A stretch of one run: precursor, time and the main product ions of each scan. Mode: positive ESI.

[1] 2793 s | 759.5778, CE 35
> 243.1098   3
> 319.2561   5
> 325.2428   3
> 327.1639   3
> 433.2339   4
> 444.4174   3
> 445.3080   12
> 477.2858   20
> 478.5536   95
> 479.5117   8
> 481.5445   3
> 485.1544   12
> 496.2212   39
> 497.3139   11
> 502.3522   100
> 503.4736   53
> 505.8473   22
> 519.4603   21
> 520.3830   16
> 540.6988   14
> 560.0057   11
> 575.4368   4
> 576.5341   12
> 586.6434   13
> 587.5541   21
> 597.5895   13
> 630.8485   11
> 631.6645   20
> 665.6036   4
> 741.4465   15

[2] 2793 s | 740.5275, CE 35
> 599.4145   100

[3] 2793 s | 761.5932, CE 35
> 382.2707   9
> 408.3571   19
> 411.1115   7
> 430.4288   22
> 471.9711   14
> 478.2809   19
> 479.4294   96
> 497.3056   10
> 503.0016   9
> 504.5582   70
> 505.5166   100
> 506.4789   29
> 531.1931   17
> 533.4599   27
> 547.0861   6
> 576.3636   28
> 596.2879   12
> 599.3051   8
> 600.9973   5
> 665.8966   9
> 679.6871   62
> 696.7443   22
> 700.3454   7

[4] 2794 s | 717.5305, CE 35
> 575.4014   16
> 576.4354   100

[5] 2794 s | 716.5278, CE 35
> 575.4259   100

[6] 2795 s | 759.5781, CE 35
> 281.2809   4
> 313.1555   4
> 395.0786   4
> 406.0847   7
> 443.1190   11
> 455.2524   17
> 471.1219   4
> 478.2978   98
> 479.2670   17
> 480.3295   6
> 481.3439   10
> 485.5017   6
> 496.2834   48
> 497.4174   7
> 502.2382   100
> 503.3362   97
> 511.2056   6
> 519.3571   20
> 520.3656   9
> 521.0323   3
> 575.4509   17
> 576.6259   9
> 579.6330   16
> 587.3958   10
> 599.5444   14
> 617.5709   4
> 618.7305   5
> 630.8261   21
> 631.4956   10
> 661.3705   3
> 671.4922   3
> 702.0521   16
> 707.7651   2
> 712.8079   4
> 730.9825   11
> 735.4388   6

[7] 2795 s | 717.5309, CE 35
> 575.5867   21
> 576.4145   100

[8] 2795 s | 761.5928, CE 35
> 252.9557   5
> 273.3223   12
> 389.8489   52
> 393.2285   9
> 419.0830   8
> 433.0475   24
> 439.5264   8
> 443.5425   14
> 448.3577   14
> 454.5079   21
> 471.0657   9
> 478.3638   40
> 479.3351   33
> 481.3267   10
> 495.7187   37
> 496.4167   8
> 497.2087   79
> 502.3320   17
> 503.2965   50
> 504.3377   100
> 505.5923   81
> 523.2932   14
> 524.1472   17
> 547.2249   8
> 575.2258   9
> 576.7358   7
> 600.8437   5
> 620.6887   34
> 631.4101   8
> 657.3608   20
> 665.5337   18
> 685.7228   11
> 742.8190   28

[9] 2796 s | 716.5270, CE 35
> 575.4412   100

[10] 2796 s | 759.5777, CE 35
> 239.2536   4
> 261.2419   12
> 268.2549   9
> 391.2804   7
> 415.7070   5
> 418.7869   3
> 442.1597   13
> 443.2117   4
> 472.2750   6
> 478.5447   34
> 479.4536   7
> 481.2416   18
> 497.1417   32
> 500.4042   3
> 502.2591   100
> 503.1641   14
> 503.8368   4
> 504.5121   6
> 520.7575   9
> 523.1897   4
> 555.0244   4
> 569.7665   4
> 576.6234   21
> 618.7374   10
> 630.7630   5
> 639.3251   2

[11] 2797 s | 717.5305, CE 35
> 575.9119   59
> 576.5125   100

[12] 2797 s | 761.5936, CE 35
> 302.2685   7
> 339.3460   8
> 358.4380   7
> 419.2653   5
> 446.2302   9
> 478.3572   19
> 479.3650   16
> 481.3004   14
> 496.5161   19
> 499.6071   10
> 505.1957   100
> 522.3777   15
> 523.1954   16
> 533.5400   10
> 548.0724   12
> 569.0748   20
> 576.4077   18
> 578.8083   5
> 584.6553   15
> 598.1981   11
> 599.6859   6
> 600.3953   9
> 643.2317   11
> 687.5145   10
> 694.3211   44
> 739.4689   46
> 743.1207   42

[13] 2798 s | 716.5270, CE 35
> 575.4536   100

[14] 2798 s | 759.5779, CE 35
> 302.9351   46
> 414.8587   41
> 429.7031   9
> 476.3572   17
> 478.3137   79
> 479.3405   38
> 485.3278   21
> 496.2770   100
> 497.1530   53
> 501.5923   27
> 502.3297   67
> 503.6054   14
> 504.3478   21
> 519.3492   64
> 575.8338   16
> 576.5423   20
> 600.2101   11
> 609.3806   22
> 618.2946   19
> 630.2357   11
> 668.6960   31
> 709.4147   16
> 729.9276   18

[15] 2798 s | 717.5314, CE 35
> 575.6760   13
> 576.4919   100

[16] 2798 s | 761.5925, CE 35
> 237.1561   21
> 283.1562   29
> 301.2629   23
> 309.0898   15
> 353.3508   10
> 455.1453   10
> 467.4755   10
> 478.6680   35
> 481.5082   15
> 489.3054   17
> 496.4976   28
> 497.4248   24
> 503.2991   20
> 504.1241   56
> 505.3746   100
> 508.3428   38
> 547.1074   42
> 570.0195   20
> 575.4999   48
> 576.7510   62
> 578.6054   42
> 581.7270   26
> 583.9568   13
> 588.3082   9
> 595.9770   29
> 599.0333   12
> 602.9042   31
> 619.7559   43
> 657.2616   28
> 663.1183   11
> 710.8300   12
> 712.5276   23
> 720.0692   11
> 722.4230   47
> 729.4676   91
> 735.3647   22

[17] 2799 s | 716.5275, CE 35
> 575.4275   100

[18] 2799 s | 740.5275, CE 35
> 599.4759   100

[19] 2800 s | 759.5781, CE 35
> 331.1125   7
> 361.3823   13
> 423.3502   16
> 428.9076   3
> 469.2470   25
> 478.3060   46
> 496.3712   100
> 497.3385   33
> 498.0726   4
> 502.4152   84
> 503.4300   56
> 518.7715   9
> 521.5172   10
> 527.1018   5
> 575.8011   8
> 576.5374   35
> 577.3694   7
> 600.8311   67
> 630.4943   9
> 639.3355   12
> 714.3640   16
> 737.3478   12
> 744.6420   13

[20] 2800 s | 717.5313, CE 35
> 575.9252   45
> 576.5385   100

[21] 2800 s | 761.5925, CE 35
> 271.2249   7
> 279.1595   12
> 324.9947   25
> 342.2347   9
> 377.3264   12
> 426.4771   13
> 432.3893   8
> 444.4453   37
> 475.5486   9
> 478.4302   44
> 479.3885   34
> 481.2051   16
> 481.8842   16
> 482.4922   4
> 496.4521   34
> 497.2913   39
> 498.3435   10
> 502.6723   14
> 504.5916   34
> 505.5828   100
> 523.3424   8
> 527.3927   15
> 553.2834   38
> 576.5664   29
> 577.4785   15
> 578.4996   72
> 604.4040   9
> 620.5888   4
> 622.0640   17
> 641.2675   19
> 663.0477   6
> 666.2372   2
> 698.2422   5
> 743.4680   16

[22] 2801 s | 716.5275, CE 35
> 575.3667   100

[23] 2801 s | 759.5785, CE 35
> 281.1451   18
> 374.9869   29
> 434.8020   7
> 436.1758   8
> 441.9962   4
> 478.4094   51
> 479.4685   52
> 480.2750   6
> 490.3755   8
> 496.5273   62
> 497.5374   20
> 502.2406   100
> 503.4000   18
> 519.4232   7
> 520.1119   4
> 521.5157   3
> 575.3975   10
> 576.4531   50
> 603.0834   11
> 613.7560   11
> 617.5931   9
> 631.1838   23
> 631.8049   12
> 698.1214   17
> 717.2783   8
> 723.7772   3

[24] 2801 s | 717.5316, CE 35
> 575.6922   17
> 576.4644   100

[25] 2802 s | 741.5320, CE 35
> 599.5439   14
> 600.4351   100

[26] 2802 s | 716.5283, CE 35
> 575.4256   100

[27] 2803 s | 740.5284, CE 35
> 599.4042   100

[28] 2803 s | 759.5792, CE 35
> 265.1228   4
> 342.1213   9
> 350.9388   28
> 409.0469   4
> 413.3267   19
> 444.1450   19
> 478.5064   29
> 479.4581   48
> 496.6525   17
> 497.4179   17
> 502.3342   100
> 503.0282   43
> 505.8879   10
> 519.6283   15
> 520.3486   12
> 576.4490   20
> 595.9554   10
> 599.3449   43
> 609.8983   16
> 631.0361   29
> 699.5781   11
> 701.1684   7
> 715.2991   10
> 717.4172   6
> 737.4698   28

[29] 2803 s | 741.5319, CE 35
> 599.5298   21
> 600.4418   100

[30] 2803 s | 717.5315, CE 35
> 575.7186   21
> 576.4728   100

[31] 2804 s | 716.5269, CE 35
> 575.4117   100

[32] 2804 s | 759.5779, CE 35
> 257.2832   11
> 280.9846   28
> 377.7184   9
> 441.4856   11
> 478.4962   95
> 479.4323   45
> 480.2665   48
> 488.9899   31
> 496.1022   57
> 496.9222   48
> 497.6885   6
> 501.8232   35
> 502.4485   100
> 503.4522   49
> 504.5712   8
> 505.8057   15
> 524.5226   29
> 576.0469   21
> 582.7889   48
> 630.6589   21
> 638.9971   31
> 698.9199   17

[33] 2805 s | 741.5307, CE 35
> 599.8267   44
> 600.4696   100

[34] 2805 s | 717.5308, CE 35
> 575.7018   19
> 576.4760   100

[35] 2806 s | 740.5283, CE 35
> 599.4280   100

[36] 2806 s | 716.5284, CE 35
> 575.4178   100

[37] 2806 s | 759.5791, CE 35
> 282.0250   33
> 423.2798   10
> 443.2023   8
> 455.2764   10
> 469.4409   20
> 470.4708   14
> 478.7673   100
> 479.4298   6
> 481.3117   7
> 487.4114   18
> 496.2190   62
> 497.3312   70
> 498.9243   13
> 502.2496   96
> 503.5295   53
> 519.2817   25
> 521.2908   60
> 573.3583   8
> 603.4426   30
> 618.2771   6
> 630.8906   31
> 658.9588   16
> 691.7902   17
> 735.4120   22

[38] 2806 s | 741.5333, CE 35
> 599.4368   13
> 600.4631   100

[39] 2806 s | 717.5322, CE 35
> 575.6053   17
> 576.4271   100

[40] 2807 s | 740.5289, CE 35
> 599.4057   100

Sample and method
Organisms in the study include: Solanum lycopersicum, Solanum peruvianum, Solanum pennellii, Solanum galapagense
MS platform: LTQ-FT (Thermo Fisher Scientific)
Run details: tissue: fruit; cultivar: LA1777; organism: Solanum habrochaites
Study: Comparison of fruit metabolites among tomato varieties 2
